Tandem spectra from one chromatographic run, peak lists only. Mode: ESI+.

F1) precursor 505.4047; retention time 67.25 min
strong (>30%): 487.4909 488.3386
medium (5-30%): 343.4232 369.3062 403.4029 449.4198 453.4281 456.4701 463.8658 469.5320 496.8361
weak (<5%): 111.0031 399.4075 451.5101

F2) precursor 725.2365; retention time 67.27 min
strong (>30%): 333.4049 340.0705 351.3633 707.7803 708.4388
medium (5-30%): 311.2984 364.4414 440.4735 451.4698 470.1645 657.6173 666.6604 707.0117 716.6044

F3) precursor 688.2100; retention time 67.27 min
strong (>30%): 149.0462 343.0193 357.0712 359.0371 360.0320 361.0292 362.0288 363.0266 431.0907
medium (5-30%): 221.0861 223.0826 225.0453 358.0707 433.0890

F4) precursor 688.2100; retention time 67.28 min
strong (>30%): 431.0815 432.0620 433.0494
medium (5-30%): 342.0826 342.9616 343.9064 344.9840 355.9830 357.0661 358.1185 359.0892 429.0192 430.1315 670.6992

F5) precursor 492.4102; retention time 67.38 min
strong (>30%): 228.2342 282.2829 436.1313
medium (5-30%): 94.8637 109.1022 113.9004 142.9134 191.9838 194.2509 237.1462 246.0252 376.4169 391.1612 458.3374

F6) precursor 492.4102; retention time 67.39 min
strong (>30%): 447.3358
medium (5-30%): 282.3459 474.4462

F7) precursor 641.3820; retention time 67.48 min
strong (>30%): 194.9523 283.3218 583.5454 622.9128 623.7267 624.5660
medium (5-30%): 284.2919 311.1506 312.1827 522.5959 529.2713 585.3720 596.6434 621.2544

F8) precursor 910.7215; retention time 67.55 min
strong (>30%): 693.7438 791.6259 815.3040 847.6666 864.7809 893.1172
medium (5-30%): 451.5347 631.1345 662.5275 711.3540 729.4562 777.7592 779.0403 819.8060

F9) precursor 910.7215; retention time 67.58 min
strong (>30%): 658.9969 847.7493 892.9052
medium (5-30%): 451.5437 465.4739 556.1359 693.5781 749.6058 763.7305 850.5641 851.6777 868.1482 874.6212 883.7554

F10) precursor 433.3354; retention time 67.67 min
strong (>30%): 85.1049 127.0967 141.1440 275.1382 289.1117 415.4631
medium (5-30%): 99.1163 148.9838 293.1546 307.2194 321.0122 377.1710 416.3311 433.3413

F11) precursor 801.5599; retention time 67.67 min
strong (>30%): 184.0749
medium (5-30%): 185.0782 219.1763

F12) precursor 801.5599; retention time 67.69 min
strong (>30%): 219.1190 784.6085
medium (5-30%): 183.9754 203.1534 783.6394
weak (<5%): 727.8944 728.5422 741.8309 782.5939

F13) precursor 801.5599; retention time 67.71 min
strong (>30%): 219.1080
medium (5-30%): 184.0524 203.0899 728.3688 741.7185 782.7690 783.7611 784.5012
weak (<5%): 742.7032

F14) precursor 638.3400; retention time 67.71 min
strong (>30%): 582.2505
medium (5-30%): 283.2655 311.2963 371.3675 525.1840 526.1876 581.2476
weak (<5%): 310.3136 393.0881 394.0903

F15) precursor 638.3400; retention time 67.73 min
strong (>30%): 582.3296
medium (5-30%): 283.2454 339.4076 579.6449 580.7554 581.3911 603.6655 619.7461 620.8380 621.6416

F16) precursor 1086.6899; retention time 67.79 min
strong (>30%): 1013.7098 1069.6066
medium (5-30%): 1012.6261

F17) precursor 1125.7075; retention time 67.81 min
strong (>30%): 899.5348 955.4546 1011.6809
medium (5-30%): 335.0852 499.3473 565.4480 661.6628 741.3848 843.6445 1036.3259 1067.7155 1081.1315 1107.8998 1108.7042

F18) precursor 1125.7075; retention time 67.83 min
strong (>30%): 899.5846 955.7134 1011.6622 1067.8101
medium (5-30%): 387.3428 507.0885 677.6980 785.8118 880.3771 888.7413 1031.3402 1069.1202 1072.3783 1108.0469

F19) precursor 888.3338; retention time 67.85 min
strong (>30%): 888.3325
medium (5-30%): 342.3407
weak (<5%): 343.3827 576.2374 608.1329 609.1169 620.2224 664.1187 790.6414 829.6038 846.2939 869.9408 870.7972 871.7783

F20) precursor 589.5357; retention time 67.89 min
strong (>30%): 309.3755 571.5839
medium (5-30%): 211.0700 305.3258 310.2675 325.3743 421.4668 460.4263 533.6580 543.5763 553.5981 561.7999 572.5687 573.7242

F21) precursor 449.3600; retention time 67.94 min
strong (>30%): 85.1172 99.1087 141.1086 142.1200 289.1090 290.1318 291.1050 308.1641 309.1583 431.5056
medium (5-30%): 100.1188 143.1203 307.2796 430.8024

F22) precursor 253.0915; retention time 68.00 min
strong (>30%): 193.0081 194.9697 211.1110 235.1381
medium (5-30%): 133.0764 147.1614 169.0694 175.0921 177.0040 179.2166 195.8573 217.2514 221.1651 225.1785

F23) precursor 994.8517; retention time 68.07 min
strong (>30%): 493.3725 579.1511 819.5944 825.0046 876.6785 950.0425 959.8368 976.9269
medium (5-30%): 423.4753 556.4530 577.6406 743.3840 899.7897 909.8014

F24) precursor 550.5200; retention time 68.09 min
strong (>30%): 476.3725 477.5254 478.5152 532.4968
medium (5-30%): 284.3162 442.4580 450.5437 460.4846 496.5191 533.5073
weak (<5%): 283.2029 484.5481

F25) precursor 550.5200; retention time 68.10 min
strong (>30%): 477.4532 478.4725 532.5988
medium (5-30%): 350.3321 460.5179 476.4035 495.5065 496.5500 533.4878

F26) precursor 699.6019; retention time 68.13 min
strong (>30%): 357.2741 429.3130 681.6075
medium (5-30%): 375.3255
weak (<5%): 269.2494

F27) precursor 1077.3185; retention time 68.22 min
strong (>30%): 435.3048 507.5790 651.5197 751.1810 768.6260 792.1665 936.5736 947.2371 1000.7706 1017.7521 1042.1194 1044.6919 1049.3448 1059.0284

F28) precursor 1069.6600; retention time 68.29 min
strong (>30%): 845.4083 901.4706 956.5297 957.5342 1013.5958
medium (5-30%): 844.4052 900.4658 1012.5955
weak (<5%): 1069.6653

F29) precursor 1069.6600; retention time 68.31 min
strong (>30%): 1013.6244
medium (5-30%): 956.6344 957.5808 1012.8218 1014.4327

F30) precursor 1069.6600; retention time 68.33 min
strong (>30%): 1013.6558
medium (5-30%): 956.6256 957.5596 1012.7917
weak (<5%): 1014.6202

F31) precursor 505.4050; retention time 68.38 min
strong (>30%): 487.4323 488.4083
medium (5-30%): 197.0122 282.1831 295.3695 297.2714 309.3628 325.2504 393.4278 413.4414 445.9189 453.5171 471.4843 497.0885

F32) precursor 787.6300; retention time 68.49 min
strong (>30%): 116.9690 195.0377
medium (5-30%): 184.0748 731.2751
weak (<5%): 675.2106

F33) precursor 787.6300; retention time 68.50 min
strong (>30%): 194.9730 593.6290 731.3149
medium (5-30%): 184.0053 732.4257 769.9125

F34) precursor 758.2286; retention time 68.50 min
strong (>30%): 149.0463 221.0865 225.0451 281.0540 299.0648 355.0733 359.0318 415.0410
medium (5-30%): 167.0571 239.0973 285.0126 341.0212 344.9797 429.0928

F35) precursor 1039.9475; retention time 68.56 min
strong (>30%): 607.4049 986.8828 1004.8900 1021.9156
medium (5-30%): 329.1808 425.5091 545.6631 611.7584 627.6614 766.1813 893.1412 906.8550 1011.0438 1012.2831

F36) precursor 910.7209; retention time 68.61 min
strong (>30%): 892.9391 893.8181
medium (5-30%): 467.6760 474.7556 559.1862 679.6179 701.4932 785.7750 815.3209 817.5846 833.8770 847.8809 849.0531 852.5906

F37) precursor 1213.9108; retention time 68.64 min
strong (>30%): 297.1919 397.3934 500.4959 571.5211 681.5176 835.6744 849.4021 852.7554 853.6914 883.0463 918.8143 956.1461 1161.0609 1195.9288

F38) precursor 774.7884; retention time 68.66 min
strong (>30%): 184.0748
medium (5-30%): 185.0782
weak (<5%): 125.0007 522.2640

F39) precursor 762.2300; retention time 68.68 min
strong (>30%): 184.0749
medium (5-30%): 149.0461 185.0785 299.0643 301.0614 361.0293 417.0385
weak (<5%): 167.0569 221.0862 300.0650 357.0706

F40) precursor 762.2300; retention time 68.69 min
strong (>30%): 183.9931 281.0108 283.0025 431.0555 505.0945 506.0910 507.1169
medium (5-30%): 282.0120 284.0141 284.9585 357.0433 432.0397 433.0182 504.1481

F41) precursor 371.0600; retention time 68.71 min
strong (>30%): 195.0380
medium (5-30%): 116.9691 268.9522 310.9996 329.0103 371.0579
weak (<5%): 353.0472

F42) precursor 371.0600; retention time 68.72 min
strong (>30%): 328.9688
medium (5-30%): 194.9861 259.1597 294.9628 310.9788 353.0103 355.0928

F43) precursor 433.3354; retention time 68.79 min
strong (>30%): 85.0945 127.1071 141.0899 149.0280 275.1030 289.1349 293.1743 307.1895 321.0008 415.4692
medium (5-30%): 323.0567 377.2754 416.3047
weak (<5%): 321.9549

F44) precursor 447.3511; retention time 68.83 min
strong (>30%): 141.0604 289.1019 307.1772
medium (5-30%): 99.1104 149.0444

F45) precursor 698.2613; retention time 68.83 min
strong (>30%): 149.0462 221.0863 225.0448 239.0971 295.1058 299.0644
medium (5-30%): 167.0571 281.0536 311.2968 312.3005 313.1152 355.0728 369.1252
weak (<5%): 207.0335

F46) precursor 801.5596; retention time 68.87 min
strong (>30%): 184.0750
medium (5-30%): 185.0784 195.0381 219.1762

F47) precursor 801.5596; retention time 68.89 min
strong (>30%): 219.1479 784.6019
medium (5-30%): 184.0188 203.0923 607.6449 783.5746
weak (<5%): 728.5978 765.7764

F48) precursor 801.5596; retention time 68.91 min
strong (>30%): 219.0723 783.9872
medium (5-30%): 183.9657 728.5402 783.0680 784.6071
weak (<5%): 203.0697

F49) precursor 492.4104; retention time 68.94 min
strong (>30%): 100.0860 187.1498 195.0359 228.2347 282.2819 301.1258 388.8915
medium (5-30%): 408.4113

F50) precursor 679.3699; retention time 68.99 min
strong (>30%): 493.6576 661.5081 662.4668
medium (5-30%): 185.1382 283.1861 335.1233 395.4124 427.3834 507.6568 619.3314 623.3895 637.6873 651.7164 660.6663

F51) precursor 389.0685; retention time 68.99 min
strong (>30%): 95.0865 96.0197 109.1027 132.0518 165.0556 209.2602 312.0917 319.7221 385.9571

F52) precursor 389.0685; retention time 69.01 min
strong (>30%): 371.0641
medium (5-30%): 353.1173 372.2510
weak (<5%): 163.1680 333.3867

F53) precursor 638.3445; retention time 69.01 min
strong (>30%): 582.2507
medium (5-30%): 283.2650 311.2966 393.0887 394.0932 525.1846 526.1874 581.2476
weak (<5%): 337.0261

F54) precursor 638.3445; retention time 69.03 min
strong (>30%): 582.3204
medium (5-30%): 283.2589 581.4382 583.2560 593.5747 620.7616 621.4532
weak (<5%): 526.2424 619.7141

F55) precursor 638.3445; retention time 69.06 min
strong (>30%): 582.3259
medium (5-30%): 283.3110 311.3812 581.2283 583.3004 593.7047 620.5563 621.5129

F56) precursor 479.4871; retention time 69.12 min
strong (>30%): 425.4572
medium (5-30%): 405.4406
weak (<5%): 387.4144

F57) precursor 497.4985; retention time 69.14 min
strong (>30%): 479.4804
medium (5-30%): 425.4277 480.4185

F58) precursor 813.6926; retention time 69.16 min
strong (>30%): 184.0248 795.6959

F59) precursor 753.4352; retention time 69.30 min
strong (>30%): 361.3834 379.3746 736.2733
medium (5-30%): 339.9932 735.0336

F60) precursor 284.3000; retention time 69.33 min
strong (>30%): 158.1360 249.2782 267.2973
medium (5-30%): 247.2674 266.3178

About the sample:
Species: Mus musculus
Mass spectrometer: LTQ Orbitrap Velos
Preparation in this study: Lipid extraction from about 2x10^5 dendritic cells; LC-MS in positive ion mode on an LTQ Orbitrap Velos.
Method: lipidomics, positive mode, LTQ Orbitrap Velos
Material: dendritic cells
Treatment: mock inoculum
Time: 24 h
Dataset: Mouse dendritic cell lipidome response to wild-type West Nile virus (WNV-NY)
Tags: omics, proteomics, West Nile virus
Accession: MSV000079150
